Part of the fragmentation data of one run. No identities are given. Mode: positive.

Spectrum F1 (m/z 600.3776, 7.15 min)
mass: 135.1226,158.9608,200.9428,205.1028,220.9248,297.2388,297.8537,298.2446,301.1425,322.1716,324.2030,325.1976,326.2043,327.2257,330.9106,383.1935,383.2364,417.2800
height: 8,8,8,8,7,45,8,11,9,7,100,8,28,8,7,8,7,8

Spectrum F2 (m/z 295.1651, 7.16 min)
mass: 97.0623,125.0599,131.0820,135.0836,135.1135,139.0796,139.1218,140.0789,142.0852,153.0945,158.9611,161.1364,170.1258,181.1601,185.0109,195.1736,223.1702,255.2507
height: 17,11,14,11,12,11,14,11,100,17,12,15,14,11,11,11,11,12

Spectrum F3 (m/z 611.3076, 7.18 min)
mass: 135.0047,200.9498,226.9557,268.9427,286.1319,312.3455,333.2390,339.8694,344.2237,380.1493,420.9103,437.8259,471.2514,527.2008,543.3483,609.2536,609.2978,611.3062
height: 12,16,10,11,11,10,10,10,10,10,14,11,10,11,14,11,10,100

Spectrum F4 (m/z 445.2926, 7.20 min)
mass: 109.0680,123.0423,129.9855,135.1154,139.0354,150.1215,158.9529,161.1333,173.1310,184.0424,205.1211,223.1455,259.1725,293.1676,301.2107,302.2155,320.8934,329.2503
height: 9,17,10,11,27,9,9,11,8,8,25,10,8,9,100,17,9,10

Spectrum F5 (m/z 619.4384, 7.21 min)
mass: 111.0808,133.1034,165.1291,171.1182,218.0849,220.9311,221.1581,282.8984,301.1873,339.2415,344.2229,346.9274,369.2310,401.8578,405.2601,514.0580,517.2170,619.4371
height: 14,14,12,13,13,12,14,12,12,15,12,15,15,15,13,13,12,100

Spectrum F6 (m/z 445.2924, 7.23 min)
mass: 91.0618,123.0394,139.0358,148.1212,157.0939,175.1454,177.1555,191.1096,205.1173,207.2139,248.8795,301.2119,302.2175,303.2220,343.2115,357.2373,443.3289,445.2945
height: 12,44,30,11,12,11,12,11,53,11,13,100,28,14,17,14,16,18

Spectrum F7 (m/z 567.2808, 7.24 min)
mass: 109.0990,157.1064,185.0858,226.9447,233.1005,259.9353,287.3103,289.1486,291.2358,344.9207,454.8225,477.2742,500.3557,507.2394,549.2466,565.3379,565.4445,567.2770
height: 17,20,16,19,18,16,16,46,16,16,18,19,16,21,17,17,16,100

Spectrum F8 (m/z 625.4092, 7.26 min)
mass: 128.9483,167.0707,181.0871,226.9480,291.1997,314.1164,345.0614,345.2328,347.0756,347.2174,348.2238,349.1736,349.2246,350.2659,365.1731,365.2372,394.8428,517.3390
height: 7,6,6,13,7,6,8,8,6,100,24,10,13,9,6,6,6,6

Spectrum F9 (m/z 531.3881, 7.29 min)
mass: 125.0241,131.0840,158.9582,173.0802,191.1432,262.9168,278.2419,352.1819,395.2234,403.0071,419.1970,463.1981,467.3020,475.2560,478.9859,495.3526,496.3365,531.3828
height: 15,17,20,32,19,30,15,16,14,16,17,21,18,17,17,15,15,100

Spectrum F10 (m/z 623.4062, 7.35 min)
mass: 127.1428,131.0797,159.0539,175.1068,200.9548,201.0081,261.9331,262.9229,345.1665,356.2881,369.2362,371.2697,401.2531,417.2483,492.2977,550.3442,621.4734,623.4033
height: 16,16,16,16,23,16,25,16,19,19,17,17,20,16,19,17,28,100

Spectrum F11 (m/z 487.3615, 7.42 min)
mass: 121.0683,123.0449,154.0661,185.0919,205.0887,237.2183,249.1821,253.0961,255.1201,268.9559,283.1604,306.1928,333.2138,349.0854,421.2046,454.1752,471.3424,487.3571
height: 22,18,16,14,16,14,15,14,17,14,16,14,14,17,15,14,18,100

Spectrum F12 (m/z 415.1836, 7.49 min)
mass: 135.1133,161.1259,173.0818,216.0151,220.9305,222.9080,235.1167,259.1600,283.2638,301.1289,326.2015,345.1655,347.1999,348.2004,349.2039,409.3293,413.2785,413.3212
height: 17,15,19,14,17,21,16,15,14,17,18,17,100,30,18,17,16,16

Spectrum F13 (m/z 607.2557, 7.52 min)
mass: 158.9560,165.0836,200.9497,226.9516,317.1513,356.9117,369.2551,476.2247,503.2532,519.2542,520.2511,520.3055,547.2321,571.1546,574.2028,579.2557,605.3845,607.2593
height: 8,10,14,7,8,7,7,7,8,15,7,8,20,8,8,17,9,100

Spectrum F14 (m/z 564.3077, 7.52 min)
mass: 104.1027,158.9624,170.9678,219.0737,220.9339,328.1653,341.1698,346.2407,347.1827,347.2380,355.1693,368.2189,369.2206,386.2584,404.2684,433.2326,549.2518,564.3040
height: 10,10,13,16,11,12,10,10,9,9,9,100,29,12,9,10,11,79

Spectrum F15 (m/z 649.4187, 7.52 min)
mass: 107.9737,200.9516,204.1010,325.1330,336.2690,338.2170,347.1941,348.1964,348.2457,367.2424,372.9779,377.2256,395.7187,410.0552,522.2595,546.8245,583.3813,647.4564
height: 24,22,18,16,17,18,100,17,19,17,17,18,18,20,18,22,17,26

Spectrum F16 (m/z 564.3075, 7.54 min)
mass: 109.1016,142.9457,184.1942,200.9497,205.1885,220.9295,226.9504,269.0539,292.9115,323.2159,346.2442,352.9223,368.2202,369.2261,427.2838,452.1629,480.2025,564.3063
height: 18,16,16,16,16,16,17,14,15,23,19,16,100,16,16,16,23,37

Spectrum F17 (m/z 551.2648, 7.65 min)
mass: 112.1174,211.1261,223.1281,228.9116,260.9381,262.9255,323.1188,385.3079,407.2906,461.2387,475.4034,485.1996,487.2560,523.2617,533.2501,549.2515,549.4763,551.2648
height: 6,6,6,6,6,6,7,6,6,11,6,6,7,8,15,12,6,100

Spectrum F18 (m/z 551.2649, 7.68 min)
mass: 135.0484,163.1099,175.9526,183.1122,212.1508,220.2003,286.2054,286.9500,301.8579,325.1321,452.2549,459.1672,489.3242,512.8406,521.2488,522.2526,534.2579,549.2502
height: 10,9,9,9,9,8,11,8,10,9,9,10,10,9,29,10,9,100

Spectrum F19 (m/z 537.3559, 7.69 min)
mass: 193.1157,194.9426,195.9414,200.9458,216.9230,219.1469,220.9367,231.1329,232.1409,333.1918,357.1633,371.2193,457.3658,466.2961,472.2500,477.3385,535.4352,537.3550
height: 4,4,4,4,3,4,4,6,4,7,3,5,3,3,3,10,4,100

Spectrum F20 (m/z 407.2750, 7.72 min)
mass: 71.0010,96.0939,117.0724,119.0822,121.0987,124.0866,129.0683,139.1144,145.1013,185.1322,205.0142,205.1168,241.1946,261.1597,281.1633,295.1515,344.2120,407.2749
height: 16,15,13,23,14,15,25,15,28,14,16,15,15,17,16,20,13,100

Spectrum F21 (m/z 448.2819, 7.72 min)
mass: 96.0900,105.0671,123.0398,139.0369,156.0757,163.1124,170.0500,181.0969,202.0821,224.7390,287.1992,303.2236,311.1748,359.2487,378.3387,386.2304,445.2984,448.2823
height: 17,17,39,17,27,19,17,21,100,24,47,39,18,20,22,18,17,51

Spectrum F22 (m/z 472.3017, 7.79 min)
mass: 157.1152,174.9560,206.9248,231.1690,237.1194,247.1650,315.2224,330.2296,371.1953,375.2505,407.2054,411.1991,412.2844,413.2837,414.2877,414.2939,469.2870,472.3034
height: 8,9,9,10,8,7,12,7,8,13,7,7,65,38,15,7,10,100

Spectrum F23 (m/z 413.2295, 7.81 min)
mass: 105.0685,116.0529,119.0831,131.0846,133.1010,159.1131,161.0954,177.1743,183.1172,185.1339,191.0451,201.1243,253.1889,311.1948,326.2548,367.1953,368.2067,413.2306
height: 33,100,29,26,46,25,36,22,24,36,19,21,28,39,20,96,23,20

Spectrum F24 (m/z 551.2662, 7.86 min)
mass: 107.9690,205.1875,259.1591,263.1149,302.1545,349.2088,350.2097,385.8066,401.1510,417.1568,446.2468,449.2621,461.2293,481.3629,533.2543,534.2534,549.4155,551.2632
height: 8,6,8,7,7,40,6,7,7,7,7,6,6,24,45,40,6,100

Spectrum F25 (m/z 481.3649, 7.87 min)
mass: 115.0716,122.0705,123.1105,158.9576,165.0878,191.1810,205.1498,207.1048,220.1790,321.1958,343.1879,349.2063,350.2150,355.2153,379.2091,391.1451,478.3134,481.3613
height: 9,8,8,10,8,16,8,9,8,7,9,36,8,11,8,9,8,100

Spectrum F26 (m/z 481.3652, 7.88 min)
mass: 135.1112,137.1312,153.0918,161.1387,193.0605,205.1428,233.0465,323.2086,343.1981,345.2289,348.1824,349.2104,412.1790,421.2944,464.3472,471.1349,479.3522,481.3645
height: 8,7,7,7,8,7,7,8,7,6,12,25,7,9,9,9,8,100

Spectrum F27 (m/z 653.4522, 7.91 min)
mass: 125.0063,187.1445,193.0936,221.1290,226.9466,243.9432,246.9501,248.1338,346.2465,347.2026,348.2046,349.2126,350.2104,380.9491,395.9045,481.3062,485.1693,635.3417
height: 8,8,9,7,18,9,8,7,8,8,9,100,37,10,9,8,9,15

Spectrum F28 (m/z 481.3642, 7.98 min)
mass: 135.1131,149.0529,158.9604,161.1105,172.0827,219.1028,223.0444,230.9299,245.1513,300.2001,351.1847,367.1534,369.2010,425.3428,439.3177,440.3352,479.3421,481.3660
height: 4,5,5,4,6,5,5,5,6,5,5,6,4,5,7,4,5,100

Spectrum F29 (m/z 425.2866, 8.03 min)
mass: 107.9700,127.1095,131.0915,133.0975,135.0909,138.0493,155.0812,203.1107,220.9402,234.1456,249.1611,250.0982,281.1691,301.1394,307.1247,365.2785,387.2538,425.2904
height: 16,10,15,11,14,10,14,13,15,14,11,11,11,21,14,12,11,100

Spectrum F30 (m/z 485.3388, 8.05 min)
mass: 217.0965,230.1877,262.1732,269.9626,281.1084,287.1893,288.1797,290.1968,295.2122,355.2410,357.1529,415.2656,422.3294,425.3168,447.3226,483.3063,483.4492,485.3375
height: 14,12,23,19,12,17,14,17,15,14,14,13,12,13,13,13,13,100

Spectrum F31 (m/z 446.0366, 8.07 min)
mass: 115.9641,116.0519,117.0560,123.0408,171.0040,186.8968,208.0008,210.9469,228.9583,230.9595,238.9641,261.9525,269.9666,271.9719,302.2132,303.2330,330.9106,333.9114
height: 9,100,11,9,10,13,9,16,14,22,16,12,22,12,17,15,9,16

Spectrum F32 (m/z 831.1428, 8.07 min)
mass: 116.0549,158.9618,231.9691,276.9819,335.9023,358.9795,359.9855,360.9776,361.9757,362.9707,375.2217,446.0328,447.0388,447.3551,448.0349,633.4617,648.1855,828.5826
height: 8,8,6,5,7,100,30,50,15,16,5,29,9,5,15,6,5,5

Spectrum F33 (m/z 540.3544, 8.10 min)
mass: 200.9504,211.1004,213.1120,220.9340,226.9523,238.0959,298.9096,336.1996,336.9288,339.2780,458.2606,473.1635,473.3051,481.3242,501.3067,503.3318,520.4872,540.3563
height: 24,19,14,15,13,15,14,15,17,23,15,13,14,13,16,13,15,100

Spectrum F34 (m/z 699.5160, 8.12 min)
mass: 130.0020,145.9670,158.9586,226.9483,265.1738,288.9123,311.2883,335.2591,339.2863,340.2906,341.2959,362.9304,382.2760,383.2199,384.2186,385.2224,472.8999,697.4343
height: 6,8,5,9,6,6,5,6,98,18,7,10,5,100,22,12,5,5

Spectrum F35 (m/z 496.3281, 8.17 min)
mass: 142.9288,144.0493,217.1486,226.9490,258.2477,280.1939,285.2132,291.1357,296.9372,354.2352,361.2281,363.2214,378.9004,402.2693,439.2758,451.3457,453.3224,496.3253
height: 12,14,13,33,14,16,13,12,13,12,12,12,11,14,13,11,12,100

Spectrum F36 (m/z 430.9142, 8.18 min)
mass: 127.0774,158.9644,185.1269,219.2122,222.0264,226.9471,227.9489,294.9327,299.2738,303.2386,327.2243,345.2432,349.1035,363.2379,364.2349,375.2251,379.1910,429.3167
height: 15,43,19,15,15,100,15,14,15,15,18,16,17,21,15,15,15,25

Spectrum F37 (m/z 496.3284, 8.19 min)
mass: 133.0852,202.1604,220.9394,226.9506,235.1716,288.9214,290.9998,295.8818,363.2277,429.2311,439.3007,445.8615,453.3138,453.3435,493.2060,494.2455,494.3160,496.3243
height: 13,13,12,53,17,13,14,11,20,16,12,12,11,12,16,16,18,100

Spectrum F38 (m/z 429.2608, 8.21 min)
mass: 111.1165,123.1142,135.0783,137.1343,149.1296,158.9611,191.1416,193.1948,213.1649,243.2002,269.2264,287.2374,288.2426,327.2251,363.2190,369.2367,427.3089,429.2562
height: 19,18,19,27,19,19,20,47,16,18,61,98,30,30,27,27,22,100

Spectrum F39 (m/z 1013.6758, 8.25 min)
mass: 177.0132,226.9480,259.9106,275.7017,336.9149,404.9086,429.2624,430.2616,431.2696,445.2530,472.9142,598.8450,606.0599,607.4142,608.4182,609.4361,610.4146,945.0243
height: 4,5,5,4,4,4,100,22,6,4,4,4,4,37,21,5,6,4

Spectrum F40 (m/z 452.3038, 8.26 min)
mass: 111.0411,193.1213,227.9490,233.1192,246.9406,268.1663,269.1547,286.1855,295.2010,304.1655,346.1906,371.2880,385.2610,449.3144,449.8123,450.2334,450.3401,452.3000
height: 14,11,10,10,10,11,9,10,10,12,12,10,12,11,9,11,10,100

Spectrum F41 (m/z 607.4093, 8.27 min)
mass: 158.9607,158.9808,159.9635,200.9495,207.1027,226.9405,293.1495,328.2188,329.2616,516.3519,531.2385,532.9142,535.1631,546.3257,551.2537,587.5264,605.4484,607.4125
height: 28,17,15,62,16,18,15,15,15,18,15,15,15,15,15,15,20,100

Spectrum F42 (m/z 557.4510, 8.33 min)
mass: 178.0814,200.9565,240.2589,247.0778,299.1908,301.2093,302.2149,320.2163,322.1745,339.2268,347.3872,369.1927,375.8187,377.3210,424.3216,499.3730,555.3584,557.4568
height: 10,18,9,9,7,100,20,9,9,7,8,9,10,8,10,7,7,7

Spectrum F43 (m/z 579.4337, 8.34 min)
mass: 181.0871,182.0364,194.1205,207.0652,217.2040,229.1582,259.2078,272.9157,301.2091,302.2131,305.2489,337.9780,367.2260,415.2652,466.2950,469.2004,560.4070,579.4335
height: 10,14,11,10,11,11,10,10,100,20,12,10,10,12,12,10,10,11

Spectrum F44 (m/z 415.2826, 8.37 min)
mass: 109.1017,116.9759,116.9910,123.0406,123.1113,125.0189,137.1312,150.1277,190.1324,205.1196,206.1214,207.1232,271.2130,285.2124,286.2233,295.2278,372.2290,415.2810
height: 12,10,11,100,11,52,37,14,12,87,30,11,12,34,19,11,11,17

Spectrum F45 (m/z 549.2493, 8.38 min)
mass: 117.9977,173.0796,182.0801,227.9735,325.2050,352.2424,431.2137,461.2308,464.3220,476.2100,476.2343,477.2679,501.2089,503.2418,521.2465,522.2506,547.2064,549.2525
height: 11,11,11,12,11,11,19,11,12,21,34,12,12,15,21,13,12,100

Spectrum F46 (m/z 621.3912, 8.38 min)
mass: 177.0849,226.9563,247.0662,263.1843,278.9068,289.1459,353.3039,357.0585,359.2091,377.2350,404.8971,406.2398,437.3561,483.3393,485.3585,516.9655,619.4557,621.3898
height: 14,14,11,13,11,16,11,11,11,21,15,11,11,11,12,12,12,100

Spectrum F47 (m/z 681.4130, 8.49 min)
mass: 173.1314,216.9169,319.2238,325.1861,327.1558,329.2505,341.1690,364.1930,367.3217,436.2401,441.2425,445.1558,447.8977,487.3409,527.3135,589.3605,605.3831,681.4122
height: 7,7,7,7,9,7,9,6,6,7,7,9,7,7,11,9,8,100

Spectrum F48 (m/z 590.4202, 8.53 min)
mass: 121.0983,123.1204,129.0527,129.9875,130.0589,151.1055,298.0311,317.2168,320.2440,327.1259,335.2095,376.3697,418.4010,449.3967,450.4020,485.2503,588.4024,588.4458
height: 27,28,50,19,18,17,20,19,25,20,18,18,18,100,48,18,19,24

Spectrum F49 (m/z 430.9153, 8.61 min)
mass: 90.9917,123.1130,158.9617,160.8933,175.1403,179.0974,206.0926,220.0289,226.9510,311.2869,328.2290,365.2340,370.2795,428.3239,429.2935
height: 13,6,100,8,13,13,13,28,21,13,7,11,12,10,27

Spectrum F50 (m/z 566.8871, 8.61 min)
mass: 119.0878,121.1030,123.1174,126.1367,158.9666,159.9632,183.1201,226.9472,254.1730,288.9119,291.1760,295.9499,315.9038,504.4022,507.2355,510.2251,526.3864,565.2832
height: 11,10,9,11,21,10,13,100,11,9,14,9,11,9,12,12,9,28

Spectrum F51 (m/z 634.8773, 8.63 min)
mass: 129.1112,132.9795,158.9637,195.0756,195.0951,200.9538,226.9477,243.0930,258.9225,270.2068,294.9512,300.1970,302.2868,326.2527,335.2214,343.1642,362.9249,602.9271
height: 15,15,43,15,17,22,100,16,15,19,17,20,18,17,16,15,15,15

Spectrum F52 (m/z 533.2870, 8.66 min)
mass: 139.0485,150.1287,153.0593,154.0647,164.1050,180.0865,194.9309,208.1182,246.1304,247.1340,288.1767,328.9828,329.1639,329.2320,330.1695,331.1823,423.1700,490.2883
height: 14,13,13,14,13,23,13,13,21,14,23,14,100,13,15,61,19,14

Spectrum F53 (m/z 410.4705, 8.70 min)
mass: 95.0841,121.0944,122.0556,139.0370,155.0853,180.9535,204.9517,214.2454,229.1917,242.2778,248.1555,287.1998,292.2574,329.2941,353.2396,391.2176,394.3652,410.4707
height: 7,9,6,11,7,6,10,9,7,8,9,7,10,6,9,10,9,100

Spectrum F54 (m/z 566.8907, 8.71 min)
mass: 158.9609,223.1637,226.9480,227.9550,267.2643,274.9188,276.2337,295.2694,296.8789,371.1768,401.2801,409.2529,410.2923,497.1880,499.2892,499.3426,505.2616,565.2568
height: 52,11,100,9,8,11,10,9,10,8,11,13,10,9,9,11,9,8

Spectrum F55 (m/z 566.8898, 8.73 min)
mass: 90.9763,147.1129,158.9639,173.0734,183.1118,195.0919,226.9503,226.9877,228.9560,234.9971,251.1231,276.1763,295.0907,392.2444,499.1454,507.3468,565.2456,565.3402
height: 9,9,21,10,9,10,100,9,9,10,9,9,11,8,9,9,11,11

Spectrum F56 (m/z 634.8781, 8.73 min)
mass: 113.8474,158.9610,201.0945,224.0379,226.9494,227.9513,244.9578,287.2056,294.1991,294.9274,326.2520,349.2698,362.9325,363.2469,374.2070,524.3420,532.3429,631.4973
height: 9,30,11,7,100,8,9,9,10,10,8,7,8,9,9,7,7,7

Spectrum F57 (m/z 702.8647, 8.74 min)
mass: 158.9623,158.9853,164.9524,226.9483,235.1283,284.2251,294.9330,296.8746,362.9259,363.9262,381.1379,439.1452,446.3648,505.3360,572.8558,573.8423,665.1678,699.5179
height: 29,21,18,100,19,18,27,15,49,15,15,13,19,18,16,14,13,16

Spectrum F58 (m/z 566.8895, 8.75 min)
mass: 90.9744,150.9319,158.9610,185.1317,201.1537,203.1344,221.1280,226.9502,227.9452,254.1788,297.0425,298.9183,321.8988,328.1743,363.1254,373.2450,497.0309,565.3305
height: 10,12,35,9,12,8,10,100,9,12,9,11,10,9,9,9,12,12

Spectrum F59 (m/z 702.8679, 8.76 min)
mass: 226.9482,228.9498,277.1331,277.1862,307.9560,316.1261,317.2453,328.2428,355.1936,366.1391,369.2723,390.2229,425.2067,431.9099,435.3331,451.3273,455.2212,700.4942
height: 100,16,11,10,13,12,10,9,11,9,10,11,18,12,11,11,11,10

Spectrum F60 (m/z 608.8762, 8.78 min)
mass: 106.9524,200.9508,226.9482,286.1115,325.1720,336.9298,337.9201,378.9110,436.4109,447.3971,464.4240,545.2239,576.4025,576.8734,576.9011,577.4001,589.5447,607.2463
height: 14,100,11,10,13,27,10,12,12,11,10,13,10,14,11,11,10,13

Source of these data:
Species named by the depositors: Scleractinia
MS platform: maXis
Preparation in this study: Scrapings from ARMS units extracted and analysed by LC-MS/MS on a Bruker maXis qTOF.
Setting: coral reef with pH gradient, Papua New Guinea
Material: ARMS unit scrapings
Method: maXis qTOF LC-MS
Project: Papua New Guinea pH gradient ARMS
Tags: marine, coral, ARMS
